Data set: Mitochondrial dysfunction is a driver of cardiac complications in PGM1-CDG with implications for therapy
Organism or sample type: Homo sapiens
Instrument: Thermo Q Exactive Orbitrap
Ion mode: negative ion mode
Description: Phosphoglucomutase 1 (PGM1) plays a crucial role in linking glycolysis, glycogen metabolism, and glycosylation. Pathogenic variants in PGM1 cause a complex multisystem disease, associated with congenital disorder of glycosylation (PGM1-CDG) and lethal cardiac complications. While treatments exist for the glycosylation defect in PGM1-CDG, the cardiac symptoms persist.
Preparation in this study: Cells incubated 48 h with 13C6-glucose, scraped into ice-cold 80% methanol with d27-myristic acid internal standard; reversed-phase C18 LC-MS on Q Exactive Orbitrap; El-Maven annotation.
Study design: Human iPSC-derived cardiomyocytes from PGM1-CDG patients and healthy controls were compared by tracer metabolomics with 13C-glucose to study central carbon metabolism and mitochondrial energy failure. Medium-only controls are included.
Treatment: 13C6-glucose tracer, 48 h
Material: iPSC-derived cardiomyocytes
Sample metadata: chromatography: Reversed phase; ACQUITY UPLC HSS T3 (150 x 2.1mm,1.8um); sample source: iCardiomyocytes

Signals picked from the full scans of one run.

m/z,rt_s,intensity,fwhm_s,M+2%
323.077,219,5.7e5,30,-
115.921,222,2.8e6,10,-
228.064,224,5.2e5,57,-
156.013,225,2.5e6,13,-
141.017,227,9.2e6,2,-
242.080,228,5.8e6,66,-
141.017,228,1.0e7,4,-
116.929,228,9.4e6,10,-
115.921,228,2.9e6,4,-
168.043,228,2.5e6,57,-
121.030,228,2.0e6,10,-
141.017,231,9.1e6,3,-
116.929,231,8.7e6,2,-
155.002,236,2.4e6,11,-
156.103,236,2.0e6,23,-
116.929,237,8.3e6,5,-
140.012,238,5.7e6,4,-
141.017,241,1.0e7,2,-
116.929,241,8.2e6,3,-
114.056,242,1.8e6,33,-
119.035,242,3.7e6,10,-
156.013,245,2.6e6,11,-
155.002,247,2.4e6,10,-
141.017,248,9.9e6,4,-
121.030,249,1.9e6,18,-
140.012,250,4.5e6,8,-
119.035,250,3.7e6,4,-
115.921,250,2.8e6,19,-
155.002,250,2.4e6,8,-
116.929,251,8.0e6,2,-
156.013,251,2.8e6,6,-
141.017,256,1.2e7,12,-
119.035,256,4.4e6,8,-
115.921,257,2.8e6,14,-
119.035,260,3.2e6,4,-
114.056,261,2.0e6,20,-
141.017,263,1.1e7,3,-
119.035,263,3.5e6,11,-
141.017,265,1.1e7,4,-
156.013,265,2.7e6,13,-
140.012,268,2.7e6,7,-
122.025,269,1.5e6,104,-
94.030,269,1.5e6,104,-
114.056,271,1.9e6,10,-
155.002,272,2.6e6,9,-
116.929,272,8.5e6,25,-
156.013,273,2.5e6,11,-
141.017,279,1.2e7,18,-
119.035,279,3.7e6,12,-
116.929,287,7.9e6,4,-
156.013,288,2.8e6,38,-
156.103,288,2.5e6,44,-
141.017,290,1.2e7,10,-
155.002,290,2.9e6,18,-
119.035,291,4.1e6,8,-
146.046,294,2.4e6,6,-
115.921,297,2.8e6,24,-
140.012,297,1.9e6,24,-
155.002,298,2.9e6,21,-
141.017,300,1.2e7,2,-
146.046,300,5.8e6,7,-
141.017,302,1.1e7,3,-
116.929,304,9.8e6,20,-
119.035,304,3.4e6,12,-
114.056,305,2.2e6,29,-
141.017,307,1.1e7,7,-
116.929,307,9.4e6,2,-
146.046,307,8.2e6,5,-
146.046,311,9.4e6,4,-
119.035,313,3.9e6,8,-
87.045,315,2.8e6,104,-
114.056,315,2.4e6,13,-
141.017,315,1.3e7,8,-
156.103,315,2.7e6,24,-
155.002,317,2.6e6,4,-
116.929,319,8.9e6,3,-
156.013,321,2.4e6,115,-
155.002,322,2.7e6,8,-
141.017,323,1.2e7,11,-
156.103,323,3.9e6,8,-
119.035,327,4.1e6,4,-
140.012,328,1.6e6,65,-
146.046,329,1.3e7,3,-
146.046,331,1.4e7,4,-
116.929,335,9.1e6,3,-
119.035,335,4.5e6,11,-
236.971,341,8.1e6,43,-
221.958,341,2.2e6,73,-
303.961,341,9.5e5,66,-
177.968,341,1.3e6,67,-
220.960,343,1.4e6,94,-
141.017,344,1.3e7,6,-
119.035,344,4.4e6,8,-
155.002,345,3.2e6,19,-
141.017,346,1.3e7,2,-
119.035,347,4.8e6,4,-
164.072,350,7.0e6,10,-
155.002,350,3.1e6,4,-
141.017,351,1.1e7,2,-
128.035,351,2.0e6,49,-
164.072,353,1.5e7,3,-
141.017,353,1.2e7,3,-
119.035,353,4.3e6,4,-
158.119,353,3.3e6,7,-
246.075,353,9.7e5,6,-
340.033,353,6.8e5,6,40
253.987,353,4.6e5,6,-
341.031,354,1.3e6,7,-
141.017,356,1.3e7,8,-
119.035,356,4.5e6,14,-
116.929,356,1.3e7,25,-
302.963,360,6.5e5,66,-
212.075,360,1.1e7,137,-
174.955,360,7.2e5,68,-
222.956,360,5.3e5,73,-
99.009,363,4.9e5,190,-
115.921,364,2.7e6,13,-
189.052,364,1.1e6,11,-
128.036,364,2.7e6,14,-
127.001,366,2.1e6,67,-
160.062,367,4.6e6,9,-
182.044,367,4.9e5,10,-
119.035,370,4.7e6,2,-
155.002,370,3.7e6,26,-
317.976,370,2.5e6,67,-
208.950,370,2.4e6,67,-
316.978,370,2.1e6,62,-
271.940,370,1.8e6,61,-
318.974,370,8.0e5,64,-
116.929,371,1.4e7,6,-
141.017,371,1.3e7,14,-
217.003,371,1.7e6,281,-
213.908,371,7.9e5,58,-
223.020,371,6.2e5,120,-
300.127,373,8.2e5,63,-
128.036,375,3.1e6,9,-
116.929,377,1.4e7,4,-
94.981,377,5.4e5,52,-
141.017,378,1.3e7,9,-
116.929,378,1.5e7,9,-
128.035,380,5.1e6,5,-
248.969,381,5.3e5,31,-
116.929,381,1.5e7,5,-
141.017,381,1.3e7,13,-
344.987,381,6.1e5,20,-
250.031,381,5.8e5,19,-
343.989,381,4.4e5,25,-
146.043,383,7.0e5,3,-
128.035,384,1.0e7,4,-
116.929,385,1.3e7,4,-
147.049,385,8.5e6,5,-
262.984,385,3.5e6,20,-
102.056,385,9.6e6,5,-
350.016,388,3.1e6,17,-
183.971,389,2.2e6,12,-
349.018,389,1.9e6,17,38
119.035,390,5.1e6,23,-
201.981,390,1.1e6,10,-
147.043,390,8.8e5,16,-
244.023,390,7.6e5,21,-
102.056,391,1.3e7,3,-
315.081,391,5.8e6,17,2
245.971,391,4.7e6,13,-
293.099,391,1.9e6,13,-
215.961,391,7.9e5,10,-
194.906,391,7.3e5,47,-
246.971,391,5.1e5,10,-
102.056,392,1.2e7,3,-
146.044,392,1.7e6,7,-
102.056,393,1.2e7,12,-
101.025,395,3.2e6,43,-
98.025,395,1.7e6,22,-
146.049,395,1.2e6,4,-
371.998,396,6.4e5,23,-
116.929,396,1.3e7,10,-
337.062,396,7.3e5,22,-
371.000,397,4.8e5,24,-
132.030,398,6.5e6,10,-
262.984,398,3.8e6,22,2
228.049,398,2.9e6,33,-
263.982,398,1.3e6,31,13
235.961,398,6.5e5,35,-
168.028,399,3.7e6,34,-
261.987,399,3.3e6,33,-
266.005,399,6.1e5,31,-
132.030,401,7.7e6,2,-
117.019,401,1.2e6,35,-
343.989,401,5.1e5,18,-
119.035,402,4.7e6,19,-
344.987,402,5.3e5,20,-
115.921,404,3.2e6,40,-
250.031,404,7.0e5,19,-
132.030,405,1.4e7,5,-
141.017,405,1.3e7,9,-
301.065,411,7.1e5,25,-
88.041,416,1.3e6,22,-
221.946,416,7.1e5,22,-
115.004,417,5.2e5,25,-
114.056,418,2.3e6,199,-
247.971,418,1.5e6,22,37
287.050,418,7.3e5,16,-
154.012,418,4.4e5,22,-
155.002,419,5.6e6,23,-
248.969,419,2.1e6,23,-
222.956,419,5.0e5,91,-
115.921,420,3.5e6,16,-
214.033,421,2.1e6,25,-
146.046,423,1.2e7,10,-
236.015,423,8.8e5,24,-
115.921,425,3.6e6,5,-
115.921,429,4.4e6,5,-
177.968,429,1.6e6,85,-
220.960,429,1.5e6,93,-
174.955,429,7.8e5,90,-
98.061,432,5.0e5,171,-
115.921,434,4.1e6,7,-
132.067,437,5.0e5,168,-
119.035,437,5.1e6,27,-
333.059,437,5.1e5,45,-
316.122,439,4.8e5,101,-
146.046,440,7.9e6,23,-
156.103,440,3.5e6,192,-
270.942,440,7.8e5,90,-
140.986,443,6.8e5,87,-
221.958,445,2.3e6,89,-
176.093,446,5.3e5,320,-
127.001,450,4.5e6,89,-
271.940,450,4.0e6,87,4
302.963,450,9.9e5,85,-
353.943,450,6.2e5,74,-
155.002,451,9.0e6,37,-
140.108,451,2.3e6,190,-
303.961,451,1.7e6,82,-
202.988,451,4.5e5,84,-
306.192,452,5.3e5,162,-
184.896,453,6.4e5,84,-
119.035,455,5.8e6,18,-
115.921,462,5.9e6,24,-
237.972,464,5.8e5,95,-
262.166,464,1.4e6,177,-
280.176,464,6.9e5,167,-
354.176,464,5.1e5,165,-
171.028,465,5.3e5,58,-
322.187,471,2.1e6,181,-
72.993,472,4.8e5,104,-
155.002,473,1.0e7,16,-
154.088,473,8.1e5,162,-
130.087,473,5.8e5,70,-
209.004,473,5.2e5,67,-
175.963,473,6.5e5,90,-
147.020,474,1.0e6,146,-
318.974,475,2.0e6,77,-
547.122,475,5.5e5,14,-
122.025,475,3.2e6,146,-
134.047,476,8.7e5,118,-
174.947,476,4.7e5,70,-
425.081,478,1.2e6,23,-
318.979,478,6.1e5,67,-
317.981,478,4.5e5,68,-
290.953,478,1.0e6,73,-
115.921,479,7.6e6,19,-
117.929,479,3.5e6,79,-
140.012,479,2.5e6,91,-
238.870,479,5.8e5,53,-
234.872,480,4.8e5,58,-
159.122,480,5.7e5,66,-
236.971,482,1.3e7,82,-
155.002,482,1.0e7,8,-
172.958,482,9.6e5,67,-
222.015,482,6.2e5,67,-
201.026,483,2.0e6,79,-
174.114,483,1.1e6,97,-
115.921,483,7.8e6,5,-
162.894,483,9.1e5,75,-
156.895,483,5.5e5,74,-
89.926,483,4.6e5,96,-
158.119,484,6.4e6,65,-
316.978,484,5.1e6,82,-
208.950,484,4.9e6,87,-
213.908,484,2.1e6,83,-
212.911,484,1.1e6,84,-
398.982,484,1.1e6,70,-
240.871,484,8.4e5,58,-
335.078,484,7.0e5,55,-
240.122,484,6.7e5,55,-
159.894,484,6.1e5,73,-
237.871,484,5.3e5,55,-
165.041,484,4.9e5,28,-
221.956,484,4.5e5,82,-
334.080,484,4.4e5,52,-
155.002,485,1.1e7,5,4
299.006,485,7.2e5,72,-
295.911,485,6.9e5,68,-
260.976,485,5.6e5,47,-
240.968,485,5.3e5,100,-
236.971,485,1.4e7,23,-
96.970,485,1.0e7,55,-
317.976,485,7.2e6,74,-
223.020,485,3.0e6,65,-
178.973,485,2.8e6,59,-
219.979,485,6.1e5,61,-
186.885,485,4.9e5,83,-
445.053,486,2.6e6,13,-
238.969,486,1.9e6,101,-
399.980,486,1.1e6,63,-
214.906,486,4.6e5,83,-
160.893,486,6.3e5,76,-
300.127,487,2.2e6,83,-
94.981,487,1.9e6,74,-
169.012,487,1.1e6,34,-
237.975,487,8.9e5,97,-
280.168,487,6.5e5,62,-
156.002,487,6.0e5,69,-
283.028,487,4.5e5,63,-
103.040,487,7.8e6,56,-
121.030,487,4.3e6,149,-
185.043,487,2.3e6,41,-
218.140,487,2.2e6,104,-
114.934,487,1.7e6,98,-
75.009,487,1.7e6,178,-
156.991,487,1.2e6,69,-
218.981,487,6.7e5,55,-
131.944,487,4.5e5,79,-
117.929,488,3.7e6,29,-
87.009,488,3.1e6,51,-
145.062,488,1.6e6,74,-
171.030,488,5.0e5,48,-
100.004,488,4.7e5,76,-
217.003,489,4.7e6,84,-
207.952,489,7.9e5,96,-
305.023,489,7.0e5,54,-
401.130,489,6.5e5,68,-
291.989,489,4.5e5,60,-
119.035,490,6.1e6,79,-
118.927,491,9.6e5,96,-
99.926,493,1.4e6,123,-
292.934,495,7.0e5,17,-
160.999,495,6.0e5,17,-
115.921,496,8.6e6,7,-
130.944,496,3.9e6,67,-
184.906,496,8.1e5,23,-
295.929,496,6.9e5,17,-
293.932,497,2.1e6,20,-
163.841,498,5.3e6,5,-
187.885,498,4.4e6,6,-
213.926,499,2.3e6,31,-
134.895,500,1.1e7,7,-
124.895,500,4.6e5,30,-
115.921,501,8.6e6,3,-
211.929,501,7.2e6,30,-
187.885,501,5.1e6,2,-
215.033,501,4.8e5,41,-
130.957,501,2.1e6,27,-
96.970,502,9.6e6,6,-
210.931,502,5.8e6,40,-
118.970,502,1.1e6,26,-
132.954,502,7.9e5,27,-
163.841,503,8.8e6,6,-
189.882,503,3.6e6,33,-
298.142,503,2.3e6,44,32
194.095,503,1.6e6,42,-
130.869,503,9.0e5,26,-
196.092,503,4.9e5,44,-
192.959,503,4.6e5,29,-
165.837,504,8.4e6,9,-
186.887,504,2.1e6,12,-
128.872,504,1.6e6,27,-
132.924,504,1.3e6,92,-
214.924,504,9.1e5,37,-
191.879,504,5.5e5,30,-
212.927,505,1.6e6,37,-
330.132,505,7.2e5,53,-
272.155,507,2.0e6,33,69
160.861,507,4.9e5,23,-
94.925,507,1.9e6,33,-
232.088,507,1.4e6,35,-
212.928,508,1.1e6,36,-
92.928,508,2.5e6,32,-
167.835,509,2.8e6,33,-
234.085,509,9.3e5,35,-
190.879,509,5.8e5,30,-
188.882,510,5.8e5,32,-
131.866,510,1.1e6,29,-
130.944,513,3.4e6,6,-
136.892,514,1.0e7,8,-
163.841,514,8.8e6,12,-
165.837,514,8.5e6,4,-
70.946,514,7.4e6,11,-
72.943,514,7.2e6,11,-
162.843,514,5.5e6,15,-
164.840,514,4.6e6,27,-
127.874,514,4.1e6,31,-
129.871,514,2.5e6,30,-
129.869,514,1.5e6,30,-
115.921,515,7.9e6,25,-
135.030,515,3.9e6,26,-
166.837,515,1.3e6,30,-
70.946,516,8.3e6,3,-
162.843,516,5.4e6,15,-
166.835,516,2.0e6,29,-
